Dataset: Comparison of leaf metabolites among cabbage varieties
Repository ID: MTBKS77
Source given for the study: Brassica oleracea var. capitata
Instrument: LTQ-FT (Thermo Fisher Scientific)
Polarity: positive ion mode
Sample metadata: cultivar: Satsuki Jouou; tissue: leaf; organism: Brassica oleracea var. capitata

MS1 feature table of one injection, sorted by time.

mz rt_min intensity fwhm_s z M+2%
415.221 40.50 1.2e4 7 - -
790.202 40.50 1.2e4 11 - -
376.021 40.50 1.1e4 28 - -
339.345 40.53 3.5e4 31 - -
376.305 40.53 3.2e4 9 - -
794.236 40.53 1.8e4 11 - -
1124.754 40.53 8.5e3 43 - -
377.049 40.53 7.9e3 13 - -
715.455 40.53 5.8e3 11 - -
532.348 40.56 4.1e4 11 - -
446.253 40.56 3.7e4 12 - -
649.385 40.56 3.6e4 14 1 -
515.321 40.56 2.8e4 9 - -
460.269 40.56 2.1e4 12 - -
299.149 40.56 1.4e4 9 - -
497.311 40.59 2.1e4 9 - -
1124.722 40.62 1.2e4 15 - -
377.047 40.62 1.1e4 75 - -
223.620 40.62 1.0e4 29 - -
537.149 40.62 6.9e3 9 - -
469.347 40.62 6.7e3 16 - -
266.233 40.65 3.6e4 11 - -
249.206 40.65 1.8e4 31 - -
724.456 40.65 6.8e3 14 - -
376.052 40.65 5.5e3 13 - -
315.093 40.68 1.3e4 24 - -
609.236 40.68 1.1e4 93 - -
727.510 40.68 9.8e3 18 - -
694.452 40.68 8.8e3 26 - -
696.467 40.68 7.3e3 11 - -
1102.782 40.71 7.5e3 13 - -
327.271 40.75 1.6e4 34 - -
1102.620 40.75 1.2e4 22 - -
758.570 40.75 9.7e3 9 - -
540.603 40.75 8.0e3 13 - -
551.351 40.78 3.5e4 151 - -
607.396 40.78 2.0e4 102 - -
811.376 40.78 1.7e4 60 - -
611.261 40.78 7.4e3 19 - -
545.943 40.81 1.8e4 69 - -
